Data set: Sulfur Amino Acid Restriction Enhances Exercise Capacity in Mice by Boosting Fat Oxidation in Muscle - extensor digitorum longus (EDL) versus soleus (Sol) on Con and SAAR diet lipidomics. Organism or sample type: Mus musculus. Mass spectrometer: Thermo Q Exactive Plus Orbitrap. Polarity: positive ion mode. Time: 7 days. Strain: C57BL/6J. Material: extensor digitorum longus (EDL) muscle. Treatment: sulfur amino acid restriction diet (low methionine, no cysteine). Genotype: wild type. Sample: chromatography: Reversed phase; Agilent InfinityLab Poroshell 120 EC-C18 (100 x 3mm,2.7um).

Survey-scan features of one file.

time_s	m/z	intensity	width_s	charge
379	585.427	7.0e4	24	2
379	275.164	5.4e4	49	-
379	541.401	5.0e4	12	-
379	645.309	4.3e4	15	-
379	594.313	3.7e4	38	-
379	321.206	3.7e4	10	-
380	494.296	2.3e5	30	1
380	538.323	1.9e5	45	1
380	506.297	1.3e5	70	-
380	368.243	1.2e5	12	-
380	638.375	1.0e5	61	-
380	690.406	9.3e4	57	-
380	560.343	9.2e4	76	-
380	398.290	8.9e4	86	-
380	442.337	8.7e4	34	-
380	562.323	7.6e4	79	-
380	512.307	7.5e4	21	-
380	473.179	7.0e4	15	-
380	714.427	6.5e4	27	-
380	654.406	6.1e4	37	-
380	438.321	5.7e4	18	-
380	450.321	5.5e4	10	-
380	518.297	5.5e4	70	-
380	686.396	5.1e4	22	-
380	730.386	4.6e4	22	-
380	565.342	4.5e4	37	-
380	618.349	4.0e4	24	-
380	528.317	4.0e4	42	-
380	587.268	3.9e4	19	-
382	476.322	2.1e5	93	-
382	580.333	1.3e5	42	-
382	266.172	1.2e5	34	-
382	486.307	9.3e4	78	-
382	548.307	7.1e4	87	-
382	576.338	7.1e4	83	-
382	610.344	6.6e4	52	-
382	712.412	6.2e4	52	-
382	552.302	5.1e4	40	-
382	647.326	4.8e4	36	-
382	638.339	4.7e4	42	-
382	339.180	3.6e4	12	-
383	652.318	1.5e5	24	1
383	580.370	1.5e5	48	1
383	536.307	1.0e5	54	-
383	656.349	9.0e4	39	-
383	594.386	7.7e4	40	-
383	708.380	5.6e4	40	-
383	551.317	5.2e4	18	-
385	592.370	3.0e5	25	1
385	515.247	1.5e5	21	-
385	562.359	1.4e5	86	-
385	558.328	1.0e5	37	-
385	514.302	9.0e4	51	-
385	592.435	8.2e4	14	2
385	429.249	5.0e4	6	-
385	704.422	4.6e4	43	-
385	623.384	4.0e4	25	-
385	636.461	4.0e4	8	-
386	347.185	3.0e5	11	1
386	624.396	1.1e5	47	-
386	500.322	1.1e5	91	-
386	570.422	8.5e4	17	-
386	548.408	8.2e4	15	2
386	614.448	7.9e4	30	-
386	794.417	6.6e4	30	-
386	724.449	6.3e4	48	-
386	489.326	5.1e4	55	-
386	530.318	4.5e4	6	-
386	351.178	3.8e4	12	-
388	550.359	2.1e5	57	1
388	502.338	2.1e5	73	-
388	508.276	1.7e5	31	-
388	576.375	1.4e5	79	1
388	520.312	1.1e5	69	-
388	578.354	1.1e5	82	-
388	438.270	8.2e4	27	-
388	456.281	8.0e4	12	-
388	526.396	5.3e4	12	-
388	538.359	5.3e4	14	-
388	698.433	5.0e4	24	-
388	323.184	4.8e4	28	-
388	542.318	4.5e4	8	-
388	652.354	3.8e4	39	-
388	266.085	3.6e4	9	-
389	738.355	2.4e5	24	1
389	266.284	1.7e5	30	-
389	490.338	1.4e5	88	-
389	520.348	1.3e5	52	-
389	590.354	1.3e5	61	-
389	255.159	9.5e4	33	-
389	588.375	9.4e4	86	-
389	546.328	9.0e4	89	-
389	544.349	8.2e4	80	-
389	634.380	8.1e4	70	-
389	502.302	7.6e4	87	-
389	468.281	7.6e4	17	-
389	618.385	7.4e4	77	-
389	250.178	7.2e4	34	-
389	524.343	7.1e4	42	-
389	650.375	6.6e4	60	-
389	470.275	6.4e4	49	-
389	708.417	5.7e4	58	-
389	592.333	5.7e4	63	-
389	478.338	5.6e4	84	-
389	496.312	5.6e4	17	-
389	282.204	5.5e4	30	-
389	638.412	5.0e4	54	-
389	339.217	4.9e4	34	-
389	443.225	4.5e4	8	-
389	418.316	4.4e4	62	-
389	563.362	3.8e4	17	-
391	420.295	1.3e5	43	-
391	564.375	1.0e5	70	-
391	434.311	9.9e4	66	-
391	528.354	9.0e4	75	-
391	494.333	8.3e4	37	-
391	364.233	8.0e4	57	-
391	608.401	6.8e4	61	-
391	466.301	6.3e4	43	-
391	599.443	6.1e4	9	2
391	862.464	5.7e4	15	-
391	793.384	5.6e4	12	-
391	410.290	4.6e4	24	-
393	446.311	1.8e5	72	1
393	516.354	1.7e5	68	1
393	500.380	1.6e5	37	-
393	880.454	9.9e4	24	1
393	650.412	9.8e4	70	-
393	752.403	7.9e4	21	-
393	662.412	7.5e4	75	-
393	548.380	7.1e4	91	-
393	664.427	6.1e4	74	-
393	577.430	5.9e4	12	-
393	555.417	5.6e4	9	-
393	621.456	5.3e4	6	-
393	924.481	5.0e4	12	-
393	522.364	4.5e4	15	-
393	616.369	3.9e4	33	-
393	426.249	3.8e4	12	-
394	488.322	2.0e5	67	-
394	574.359	1.2e5	84	-
394	788.428	1.2e5	20	1
394	514.338	1.1e5	73	-
394	829.347	6.4e4	18	-
394	404.243	5.4e4	26	-
394	503.341	5.0e4	61	-
394	906.470	4.3e4	9	-
394	765.068	4.3e4	9	-
394	291.159	4.0e4	21	-
394	556.348	3.9e4	33	-
396	460.327	1.6e5	86	-
396	412.189	1.4e5	33	-
396	450.306	1.0e5	60	-
396	604.370	9.8e4	80	-
396	770.454	6.8e4	22	-
396	508.348	6.4e4	57	-
396	692.422	5.5e4	53	-
396	309.206	5.4e4	6	-
396	586.359	5.0e4	64	-
396	328.212	4.6e4	6	-
396	480.317	4.5e4	15	-
396	607.389	4.4e4	45	-
396	720.453	4.3e4	24	-
396	870.507	4.1e4	11	-
397	910.428	1.9e5	21	1
397	442.316	1.7e5	58	1
397	534.364	1.2e5	64	-
397	394.243	9.5e4	14	-
397	464.322	9.4e4	25	-
397	680.422	8.9e4	61	-
397	392.264	8.8e4	75	-
397	652.391	8.2e4	57	-
397	342.264	7.5e4	12	-
397	498.343	6.8e4	100	-
397	382.243	6.7e4	14	-
397	742.422	6.1e4	13	-
397	754.459	5.6e4	25	-
397	454.316	4.8e4	86	-
397	562.395	4.5e4	41	-
397	768.438	4.2e4	24	-
397	726.428	4.2e4	26	-
397	497.236	4.1e4	54	-
397	362.254	3.8e4	14	-
399	416.301	1.9e5	58	1
399	624.360	1.2e5	59	-
399	664.391	1.0e5	67	-
399	719.346	9.3e4	21	-
399	796.469	9.2e4	27	-
399	504.353	8.8e4	100	-
399	422.275	6.8e4	37	-
399	772.433	6.7e4	37	-
399	586.395	5.5e4	72	-
399	662.375	4.9e4	37	-
399	414.186	4.5e4	7	-
400	558.422	2.3e5	34	1
400	714.391	1.9e5	22	1
400	606.385	1.5e5	70	-
400	582.313	1.4e5	48	-
400	430.316	1.1e5	86	-
400	668.386	1.0e5	25	-
400	530.333	1.0e5	91	-
400	516.317	1.0e5	77	-
400	616.406	7.0e4	81	-
400	325.237	6.7e4	60	-
400	710.433	6.0e4	49	-
400	629.315	5.3e4	36	-
400	694.438	5.0e4	46	-
400	703.352	4.9e4	28	-
400	676.391	4.6e4	27	-
400	777.388	4.0e4	9	-
400	596.328	3.7e4	15	-
400	542.333	3.6e4	11	-
401	434.239	1.3e5	46	-
401	456.332	1.3e5	61	-
401	532.312	8.0e4	98	-
401	279.093	7.4e4	39	-
401	544.385	6.8e4	94	-
401	448.327	5.3e4	58	-
401	492.353	5.0e4	67	-
401	484.348	4.9e4	20	-
401	736.449	4.8e4	42	-
401	461.330	4.0e4	20	-
403	274.274	2.3e5	18	-
403	696.417	1.3e5	25	1
403	334.186	1.3e5	12	-
403	594.974	1.0e5	77	-
403	645.310	9.3e4	21	-
403	530.369	9.2e4	90	-
403	706.438	8.7e4	46	-
403	620.365	8.7e4	76	-
403	470.348	8.1e4	79	-
403	680.385	7.1e4	69	-
403	646.416	6.5e4	84	-
403	468.332	6.4e4	72	-
403	690.443	5.5e4	50	-
403	762.391	4.7e4	16	-
403	390.285	4.7e4	19	-
403	638.339	4.1e4	16	-
404	706.328	1.9e5	21	1
404	550.323	1.6e5	70	1
404	332.297	1.4e5	24	-
404	251.128	7.9e4	19	-
404	738.428	6.7e4	55	-
404	369.227	6.4e4	55	-
404	316.248	5.7e4	13	-
404	696.381	5.7e4	56	-
404	325.285	5.2e4	7	-
404	584.328	4.5e4	6	-
404	706.401	4.3e4	7	-
404	329.175	4.3e4	12	-
406	464.301	2.0e5	25	1
406	377.196	1.9e5	30	-
406	518.348	1.7e5	24	1
406	722.433	1.4e5	27	1
406	698.396	9.6e4	43	-
406	320.207	7.8e4	10	-
406	892.454	7.4e4	13	-
406	754.423	5.5e4	41	-
406	797.320	5.4e4	12	-
406	621.531	5.4e4	9	-
406	644.401	4.9e4	28	-
406	512.322	4.5e4	45	-
406	269.190	4.3e4	12	-
407	616.463	3.4e5	24	1
407	640.354	3.0e5	19	1
407	313.237	1.7e5	15	-
407	412.342	1.2e5	21	-
407	423.178	1.1e5	25	-
407	632.401	1.0e5	58	-
407	500.358	9.6e4	95	-
407	386.326	9.1e4	22	-
407	620.401	8.2e4	75	-
407	848.427	8.1e4	16	-
407	678.406	7.8e4	73	-
407	512.358	6.2e4	73	-
407	376.269	6.0e4	16	-
407	694.401	5.9e4	64	-
407	569.906	5.5e4	22	-
407	660.396	5.5e4	54	-
407	780.475	5.4e4	34	-
407	752.443	5.2e4	40	-
407	383.243	5.2e4	36	-
407	367.173	4.9e4	15	-
407	630.422	4.8e4	42	-
407	268.199	4.6e4	29	-
407	402.321	4.4e4	37	-
407	572.343	4.3e4	64	-
407	630.442	4.3e4	13	-
407	618.349	4.2e4	18	-
407	736.412	4.2e4	27	-
407	404.301	4.1e4	15	-
407	500.301	4.1e4	7	-
407	600.375	4.0e4	21	-
407	750.427	3.8e4	19	-
409	472.327	1.3e5	90	-
409	386.290	1.1e5	64	-
409	560.380	9.7e4	74	-
409	310.271	8.5e4	22	-
409	606.349	7.9e4	90	-
409	358.295	7.5e4	22	-
409	542.390	6.2e4	25	-
409	254.211	6.0e4	19	-
409	672.489	5.7e4	18	-
409	630.385	5.5e4	45	-
409	255.123	5.2e4	6	-
409	463.310	5.1e4	7	-
409	592.406	5.0e4	71	-
409	508.290	4.7e4	15	-
409	770.418	4.6e4	16	-
409	708.454	4.1e4	27	-
409	674.411	4.0e4	24	-
409	660.432	4.0e4	12	-
409	446.254	4.0e4	10	-
409	510.343	3.7e4	9	-
410	263.056	2.9e5	9	-
410	333.167	1.3e5	13	-
410	323.222	1.2e5	13	-
410	558.364	1.1e5	56	-
410	484.327	8.9e4	90	-
410	270.315	8.8e4	12	-
410	518.369	8.7e4	93	-
410	271.274	7.9e4	13	-
410	572.380	7.8e4	82	-
410	542.369	7.3e4	82	-
410	410.290	6.9e4	10	-
410	666.370	5.4e4	59	-
410	720.417	4.6e4	31	-
410	828.460	4.4e4	16	-
410	498.249	4.2e4	10	-
410	764.443	4.2e4	21	-
412	476.286	2.7e5	28	1
412	267.195	2.5e5	79	-
412	458.311	2.0e5	88	1
412	273.148	1.9e5	10	-
412	622.380	1.7e5	58	1
412	285.290	1.6e5	16	-
412	486.343	1.2e5	93	-
412	474.343	1.1e5	86	-
412	594.349	9.5e4	65	-
412	329.005	7.4e4	9	-
412	422.254	6.7e4	27	-
412	602.390	6.4e4	69	-
412	327.008	6.3e4	9	-
412	272.128	5.9e4	6	-
412	499.252	5.7e4	78	-
412	676.427	5.4e4	46	-
412	878.402	5.2e4	9	-
412	555.278	5.1e4	19	-
412	526.374	4.9e4	41	-
412	330.264	4.7e4	25	-
412	614.390	4.5e4	25	-
412	694.365	3.9e4	12	-
412	370.295	3.8e4	22	-
413	678.364	2.7e5	10	1
413	532.348	2.0e5	83	1
413	546.364	1.3e5	74	1
413	683.319	6.9e4	9	-
413	558.401	6.3e4	82	-
413	332.316	5.6e4	18	-
413	632.458	5.3e4	15	-
413	688.484	5.3e4	13	-
413	678.442	4.6e4	19	-
415	344.279	3.2e5	9	1
415	368.279	1.5e5	12	-
415	276.196	9.6e4	25	-
415	574.395	7.4e4	92	-
415	267.159	6.2e4	35	-
415	256.227	4.9e4	12	-
415	296.219	4.6e4	10	-
415	311.200	4.4e4	7	-
416	566.318	3.5e5	18	1
416	514.374	8.1e4	85	-
416	351.216	6.7e4	82	-
416	604.406	6.6e4	110	-
416	454.353	5.4e4	36	-
416	351.253	5.2e4	22	-
416	289.180	4.8e4	19	-
416	602.427	4.1e4	9	-
418	290.269	3.1e5	18	1
418	494.311	1.6e5	16	-
418	648.396	1.5e5	46	1
418	252.230	1.3e5	13	-
418	265.216	1.2e5	83	-
418	301.285	1.0e5	13	-
418	734.390	1.0e5	10	1
418	436.255	9.8e4	19	-
418	269.175	8.5e4	47	-
418	266.084	7.9e4	24	-
418	556.385	6.3e4	81	2
418	571.273	6.1e4	59	-
418	730.531	5.8e4	13	-
418	588.411	5.7e4	85	-
418	588.432	5.4e4	13	-
418	618.422	4.9e4	42	-
418	378.248	4.9e4	21	-
418	349.199	4.6e4	19	-
418	327.217	4.5e4	20	-
418	269.190	4.3e4	9	-
419	566.348	2.8e5	15	1
419	512.301	2.4e5	15	1
